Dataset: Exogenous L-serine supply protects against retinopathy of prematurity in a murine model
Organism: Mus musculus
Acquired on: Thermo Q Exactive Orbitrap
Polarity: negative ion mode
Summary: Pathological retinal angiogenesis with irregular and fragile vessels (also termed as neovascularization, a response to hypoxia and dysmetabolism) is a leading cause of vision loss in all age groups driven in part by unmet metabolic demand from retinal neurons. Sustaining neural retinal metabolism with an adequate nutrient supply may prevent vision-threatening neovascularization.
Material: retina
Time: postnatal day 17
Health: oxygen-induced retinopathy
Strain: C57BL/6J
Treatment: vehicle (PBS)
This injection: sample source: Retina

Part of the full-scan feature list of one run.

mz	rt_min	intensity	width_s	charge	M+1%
906.198	7.01	2.2e4	18	-	-
828.379	7.01	1.7e4	9	-	-
115.019	7.01	1.7e4	17	-	-
684.617	7.01	1.7e4	8	-	-
78.360	7.01	1.6e4	16	-	-
69.898	7.01	1.5e4	21	-	-
78.422	7.01	1.4e4	13	-	-
115.532	7.01	1.2e4	19	-	-
89.256	7.01	1.2e4	8	-	-
84.767	7.03	3.4e4	13	-	-
219.032	7.03	3.1e4	16	-	-
252.017	7.03	2.6e4	16	-	-
294.992	7.03	2.2e4	22	-	-
72.992	7.03	2.0e4	12	-	-
82.568	7.03	1.2e4	14	-	-
102.055	7.03	1.2e4	16	-	-
82.982	7.03	1.2e4	15	-	-
84.242	7.03	1.2e4	16	-	-
194.048	7.05	8.5e4	17	-	-
315.032	7.05	3.9e4	10	-	-
379.099	7.05	3.4e4	13	-	-
287.988	7.05	3.3e4	13	-	-
88.497	7.05	3.0e4	15	-	-
222.034	7.05	2.9e4	14	-	-
294.054	7.05	2.9e4	9	-	-
100.691	7.05	2.4e4	15	-	-
78.392	7.05	2.4e4	12	-	-
69.924	7.05	2.3e4	13	-	-
187.107	7.05	2.3e4	26	-	-
142.049	7.05	2.0e4	9	-	-
232.928	7.05	1.9e4	10	-	-
157.328	7.05	1.8e4	9	-	-
226.551	7.05	1.8e4	18	-	-
91.717	7.05	1.7e4	21	-	-
215.067	7.05	1.5e4	13	-	-
85.750	7.05	1.5e4	13	-	-
168.076	7.05	1.4e4	11	-	-
271.974	7.05	1.4e4	17	-	-
115.050	7.05	1.4e4	10	-	-
89.816	7.05	1.4e4	9	-	-
151.050	7.05	1.3e4	16	-	-
129.090	7.05	1.2e4	8	-	-
235.038	7.08	5.6e4	17	-	-
269.978	7.08	4.7e4	17	-	-
135.059	7.08	3.8e4	12	-	-
332.990	7.08	3.0e4	13	-	-
192.997	7.08	2.9e4	16	-	-
313.163	7.08	2.5e4	8	-	-
279.693	7.08	2.1e4	20	-	-
94.996	7.08	2.0e4	13	-	-
235.081	7.08	1.9e4	10	-	-
103.020	7.08	1.9e4	10	-	-
115.588	7.08	1.8e4	18	-	-
257.114	7.08	1.6e4	17	-	-
116.034	7.08	1.4e4	13	-	-
399.057	7.08	1.4e4	9	-	-
279.232	7.08	1.3e4	17	-	-
74.023	7.08	1.2e4	14	-	-
265.147	7.10	5.7e4	12	-	-
350.108	7.10	4.6e4	12	-	-
172.985	7.10	4.1e4	17	-	-
223.962	7.10	3.7e4	17	-	-
157.328	7.10	1.6e4	27	-	-
220.007	7.10	1.4e4	17	-	-
222.077	7.10	1.3e4	16	-	-
112.050	7.12	9.9e4	16	-	-
136.027	7.12	5.8e4	12	-	-
309.024	7.12	3.5e4	17	-	-
245.077	7.12	3.3e4	13	-	-
130.049	7.12	2.8e4	17	-	-
176.001	7.12	1.9e4	14	-	-
93.027	7.12	1.8e4	6	-	-
308.995	7.12	1.8e4	12	-	-
122.054	7.12	1.5e4	53	-	-
134.022	7.12	1.4e4	13	-	-
89.009	7.14	7.0e4	8	-	-
87.044	7.14	4.5e4	25	-	-
369.060	7.14	2.8e4	14	-	-
117.019	7.16	3.5e4	10	-	-
147.029	7.16	2.2e4	8	-	-
134.058	7.16	1.8e4	17	-	-
69.924	7.16	1.7e4	10	-	-
220.082	7.16	1.6e4	13	-	-
331.006	7.16	1.4e4	14	-	-
137.070	7.16	1.3e4	16	-	-
334.988	7.16	1.3e4	11	-	-
119.043	7.16	1.3e4	17	-	-
125.070	7.16	1.2e4	28	-	-
79.956	7.21	5.1e4	13	-	-
283.011	7.21	1.5e4	9	-	-
185.045	7.21	1.4e4	13	-	-
137.023	7.23	2.1e4	14	-	-
160.069	7.23	1.2e4	53	-	-
106.979	7.25	2.8e4	14	-	-
121.028	7.25	1.6e4	7	-	-
322.091	7.27	2.6e4	13	-	-
125.015	7.27	2.1e4	12	-	-
173.094	7.32	5.6e4	8	-	-
119.033	7.32	4.7e4	16	-	-
253.049	7.32	3.8e4	16	-	-
139.005	7.32	1.9e4	27	-	-
408.140	7.32	1.6e4	14	-	-
235.952	7.32	1.2e4	22	-	-
338.036	7.34	9.0e4	14	-	-
73.028	7.34	2.8e4	19	-	-
147.044	7.36	5.9e4	15	-	-
156.074	7.36	2.6e4	13	-	-
173.094	7.38	5.8e4	6	-	-
166.053	7.38	4.1e4	42	-	-
89.008	7.38	3.9e4	8	-	-
164.109	7.38	1.3e4	12	-	-
204.063	7.38	1.2e4	14	-	-
351.131	7.38	1.2e4	10	-	-
348.063	7.40	4.3e4	14	-	-
176.055	7.40	3.7e4	14	-	-
236.095	7.40	1.2e4	9	-	-
300.038	7.42	6.0e4	17	1	14
106.060	7.42	3.8e4	18	-	-
173.956	7.44	5.3e4	23	-	-
107.933	7.44	4.6e4	31	-	-
292.890	7.44	2.4e4	17	-	-
126.029	7.44	1.8e4	43	-	-
134.863	7.44	1.4e4	18	-	-
198.863	7.44	1.2e4	22	-	-
203.833	7.46	1.9e4	18	-	-
205.831	7.46	1.6e4	18	-	-
126.018	7.49	4.1e4	18	-	-
178.982	7.49	1.6e4	25	-	-
411.125	7.49	1.5e4	19	-	-
196.993	7.51	9.5e4	47	-	-
232.923	7.51	8.1e4	18	-	-
140.985	7.51	4.1e4	43	-	-
174.953	7.51	3.6e4	21	-	-
155.945	7.51	3.0e4	18	-	-
218.085	7.51	2.3e4	18	-	-
132.866	7.51	1.9e4	18	-	-
156.943	7.51	1.8e4	21	-	-
310.901	7.51	1.2e4	27	-	-
116.034	7.53	4.0e4	13	-	-
194.938	7.53	3.7e4	15	-	-
144.029	7.55	6.8e4	18	-	-
226.082	7.57	2.3e4	21	-	-
199.983	7.57	1.9e4	9	-	-
301.999	7.60	8.3e4	8	-	-
150.016	7.60	1.7e4	5	-	-
192.032	7.60	1.6e4	16	-	-
91.039	7.62	5.0e4	13	-	-
195.066	7.62	1.4e4	23	-	-
125.899	7.64	3.2e4	42	-	-
216.941	7.64	2.0e4	7	-	-
129.012	7.64	1.6e4	13	-	-
396.115	7.66	9.4e4	14	1	16
386.119	7.66	4.2e4	18	-	-
298.023	7.66	2.4e4	12	-	-
84.768	7.66	1.5e4	29	-	-
74.023	7.66	1.4e4	16	-	-
237.054	7.68	3.5e4	37	-	-
86.023	7.68	2.1e4	27	-	-
121.028	7.68	1.8e4	21	-	-
396.089	7.68	1.6e4	9	-	-
78.392	7.68	1.5e4	22	-	-
115.075	7.68	1.5e4	92	-	-
112.986	7.68	1.5e4	5	-	-
69.924	7.68	1.4e4	17	-	-
198.979	7.68	1.3e4	17	-	-
149.082	7.68	1.2e4	52	-	-
173.008	7.71	8.6e4	30	-	-
305.028	7.71	3.6e4	21	-	-
69.008	7.71	1.8e4	8	-	-
134.021	7.71	1.7e4	13	-	-
84.044	7.71	1.6e4	29	-	-
78.393	7.71	1.3e4	11	-	-
302.050	7.73	8.2e4	14	-	-
557.135	7.73	7.8e4	21	1	30
136.027	7.73	6.2e4	17	-	-
330.068	7.73	5.6e4	17	-	-
160.061	7.73	3.4e4	34	-	-
103.014	7.73	2.2e4	11	-	-
164.064	7.73	1.9e4	18	-	-
266.115	7.73	1.7e4	16	-	-
88.498	7.73	1.6e4	16	-	-
96.008	7.73	1.4e4	42	-	-
104.024	7.73	1.4e4	48	-	-
187.233	7.73	1.3e4	22	-	-
124.987	7.73	1.3e4	30	-	-
184.071	7.73	1.3e4	18	-	-
629.313	7.73	1.2e4	13	-	-
803.234	7.75	6.5e4	16	1	41
231.097	7.75	3.4e4	21	-	-
213.077	7.75	2.2e4	14	-	-
825.215	7.75	1.8e4	18	-	-
575.265	7.75	1.4e4	9	-	-
176.093	7.75	1.3e4	25	-	-
89.013	7.77	4.8e4	23	-	-
142.040	7.77	4.0e4	8	-	-
119.024	7.77	3.7e4	26	-	-
182.046	7.77	3.0e4	18	-	-
189.088	7.77	2.0e4	47	-	-
147.055	7.77	2.0e4	21	-	-
191.056	7.77	1.9e4	30	-	-
222.043	7.77	1.8e4	9	-	-
264.099	7.77	1.8e4	17	-	-
134.058	7.77	1.7e4	12	-	-
134.055	7.77	1.5e4	13	-	-
206.067	7.77	1.3e4	28	-	-
129.044	7.77	1.3e4	18	-	-
149.045	7.79	1.0e5	39	-	-
106.020	7.79	4.7e4	14	-	-
142.916	7.79	4.3e4	13	-	-
204.088	7.79	3.7e4	34	-	-
135.066	7.79	2.9e4	21	-	-
177.040	7.79	2.7e4	13	-	-
134.021	7.79	2.2e4	8	-	-
84.769	7.79	2.1e4	21	-	-
226.072	7.79	1.7e4	9	-	-
107.015	7.79	1.6e4	22	-	-
100.690	7.79	1.6e4	15	-	-
157.328	7.79	1.5e4	17	-	-
100.984	7.79	1.5e4	33	-	-
351.054	7.79	1.4e4	13	-	-
69.924	7.79	1.3e4	16	-	-
462.348	7.79	1.3e4	17	-	-
906.202	7.79	1.3e4	18	-	-
207.087	7.79	1.3e4	49	-	-
123.066	7.79	1.2e4	32	-	-
323.030	7.79	1.2e4	14	-	-
115.588	7.79	1.2e4	16	-	-
68.013	7.81	7.4e4	14	-	-
106.059	7.81	5.8e4	26	-	-
226.759	7.81	5.3e4	13	-	-
117.019	7.81	4.3e4	31	-	-
176.056	7.81	2.8e4	19	-	-
107.055	7.81	2.5e4	33	-	-
147.030	7.81	2.2e4	30	-	-
67.029	7.81	2.1e4	6	-	-
78.392	7.81	2.0e4	10	-	-
84.008	7.81	2.0e4	23	-	-
197.057	7.81	2.0e4	32	-	-
88.497	7.81	1.6e4	9	-	-
69.924	7.81	1.5e4	9	-	-
123.030	7.81	1.5e4	26	-	-
119.035	7.81	1.4e4	17	-	-
186.041	7.81	1.4e4	9	-	-
353.988	7.81	1.4e4	21	-	-
227.067	7.81	1.4e4	14	-	-
269.247	7.81	1.3e4	53	-	-
219.087	7.81	1.3e4	25	-	-
140.918	7.83	3.5e4	12	-	-
133.998	7.83	1.7e4	13	-	-
441.088	7.83	1.7e4	25	-	-
290.953	7.83	1.3e4	9	-	-
181.050	7.83	1.2e4	26	-	-
254.033	7.85	2.9e4	17	-	-
573.109	7.85	2.8e4	19	-	-
254.881	7.85	1.7e4	14	-	-
252.934	7.85	1.5e4	13	-	-
271.959	7.85	1.2e4	12	-	-
313.694	7.85	1.2e4	12	-	-
149.045	7.87	5.0e4	5	-	-
258.781	7.87	4.5e4	13	-	-
256.783	7.87	2.5e4	13	-	-
254.932	7.87	1.9e4	14	-	-
543.138	7.87	1.7e4	19	-	-
141.019	7.87	1.5e4	25	-	-
253.083	7.87	1.4e4	23	-	-
215.092	7.87	1.3e4	16	-	-
119.034	7.90	8.9e4	17	-	-
338.072	7.90	4.9e4	16	-	-
260.779	7.90	3.3e4	9	-	-
94.963	7.90	2.1e4	22	-	-
74.023	7.90	1.5e4	21	-	-
269.960	7.90	1.4e4	10	-	-
288.955	7.90	1.2e4	10	-	-
71.013	7.92	5.1e4	36	-	-
249.781	7.92	2.3e4	15	-	-
179.034	7.92	2.0e4	16	-	-
252.883	7.92	1.6e4	14	-	-
251.779	7.92	1.5e4	15	-	-
247.783	7.92	1.3e4	9	-	-
106.059	7.96	3.5e4	27	-	-
117.019	7.96	2.4e4	17	-	-
94.996	7.96	2.1e4	30	-	-
107.055	7.96	1.5e4	47	-	-
115.002	7.96	1.4e4	21	-	-
178.814	7.99	2.1e4	25	-	-
236.003	7.99	1.8e4	49	-	-
130.113	7.99	1.7e4	16	-	-
176.816	7.99	1.6e4	31	-	-
226.995	8.01	4.3e4	34	-	-
112.987	8.01	2.7e4	25	-	-
130.059	8.01	1.7e4	13	-	-
150.017	8.01	1.3e4	14	-	-
503.194	8.01	1.2e4	27	-	-
108.019	8.03	9.5e4	17	-	-
199.983	8.03	2.0e4	12	-	-
83.012	8.03	1.3e4	25	-	-
304.051	8.03	1.3e4	16	-	-
127.075	8.05	4.1e4	9	-	-
136.100	8.05	1.8e4	13	-	-
106.060	8.07	2.1e4	13	-	-
94.996	8.07	1.6e4	13	-	-
152.022	8.09	3.3e4	16	-	-
192.032	8.09	1.5e4	22	-	-
388.135	8.09	1.2e4	17	-	-
364.980	8.11	1.9e4	14	-	-
225.042	8.11	1.3e4	16	-	-
203.066	8.14	2.6e4	17	-	-
517.209	8.14	1.4e4	21	-	-
239.958	8.14	1.2e4	14	-	-
171.066	8.16	9.7e4	63	1	13
165.018	8.16	3.8e4	67	-	-
151.061	8.16	1.7e4	62	-	-
199.072	8.16	1.5e4	45	-	-
248.923	8.16	1.4e4	16	-	-
75.007	8.18	6.6e4	17	-	-
116.958	8.20	1.5e4	65	-	-
173.956	8.22	4.0e4	36	1	13
116.927	8.22	3.5e4	48	-	-
194.938	8.22	2.6e4	24	-	-
174.953	8.22	2.3e4	37	-	-
292.890	8.22	1.4e4	27	-	-
134.972	8.22	1.2e4	17	-	-
155.945	8.25	2.2e4	32	-	-
156.943	8.25	1.4e4	38	-	-
196.993	8.27	7.1e4	45	-	-
117.019	8.29	1.9e4	14	-	-
784.148	8.32	2.7e4	14	1	36
203.833	8.32	2.4e4	26	-	-
224.055	8.34	3.5e4	7	-	-
196.071	8.34	2.4e4	11	-	-
205.831	8.34	2.1e4	31	-	-
293.113	8.34	2.0e4	13	-	-
132.866	8.34	1.9e4	18	-	-
180.065	8.34	1.8e4	7	-	-
217.834	8.34	1.4e4	47	-	-
265.056	8.34	1.2e4	15	-	-
107.933	8.36	5.9e4	41	-	-
120.019	8.36	2.9e4	68	-	-
198.864	8.36	1.6e4	43	-	-
96.983	8.36	1.4e4	98	-	-
225.063	8.39	9.5e4	15	1	11
166.982	8.39	7.0e4	52	-	-
377.047	8.39	6.8e4	14	-	-
225.054	8.39	6.6e4	21	1	9
196.865	8.39	6.4e4	40	-	-
241.037	8.39	3.4e4	15	-	-
221.029	8.39	1.3e4	35	-	-
194.867	8.41	7.3e4	41	-	-
199.983	8.41	2.7e4	11	-	-
445.127	8.41	1.5e4	8	-	-
429.153	8.43	4.6e4	11	1	21
142.065	8.43	3.7e4	14	-	-
194.904	8.43	1.9e4	43	-	-
205.866	8.43	1.8e4	51	-	-
178.982	8.43	1.3e4	33	-	-
186.112	8.43	1.2e4	16	-	-
160.060	8.46	8.2e4	13	1	9
334.025	8.46	4.3e4	15	-	-
259.129	8.46	3.6e4	11	-	-
216.098	8.46	1.9e4	9	-	-
204.079	8.46	1.6e4	13	-	-
352.087	8.46	1.2e4	12	-	-
203.133	8.48	2.0e4	18	-	-
376.113	8.50	1.9e4	10	-	-
196.027	8.50	1.8e4	19	-	-
124.006	8.52	7.8e4	25	-	-
393.090	8.52	5.0e4	12	-	-
203.867	8.52	2.1e4	51	-	-
94.963	8.52	1.9e4	23	-	-
195.043	8.54	9.1e4	14	1	5
153.029	8.57	5.8e4	12	-	-
187.096	8.59	8.2e4	9	1	10
110.974	8.59	2.7e4	17	-	-
109.941	8.59	1.5e4	24	-	-
136.100	8.59	1.4e4	12	-	-
149.033	8.59	1.2e4	13	-	-
172.023	8.61	6.8e4	13	-	-
166.016	8.61	5.0e4	9	-	-
151.038	8.61	3.1e4	12	-	-
323.072	8.61	2.7e4	11	-	-
328.022	8.61	2.5e4	8	-	-
212.015	8.61	1.2e4	13	-	-
137.939	8.63	7.2e4	24	-	-
322.008	8.63	7.1e4	8	-	-
212.833	8.63	5.1e4	8	-	-
214.831	8.63	4.7e4	9	-	-
240.053	8.63	3.0e4	12	-	-
321.074	8.63	2.1e4	7	-	-
187.996	8.63	1.6e4	13	-	-
216.829	8.63	1.4e4	10	-	-
100.039	8.63	1.3e4	19	-	-
182.048	8.63	1.2e4	14	-	-
283.067	8.65	1.4e4	12	-	-
150.008	8.65	1.3e4	14	-	-
115.002	8.68	4.1e4	20	-	-
223.797	8.68	3.0e4	8	-	-
106.020	8.68	2.5e4	35	-	-
207.999	8.68	1.6e4	5	-	-
127.896	8.70	6.2e4	13	-	-
221.799	8.70	2.9e4	9	-	-
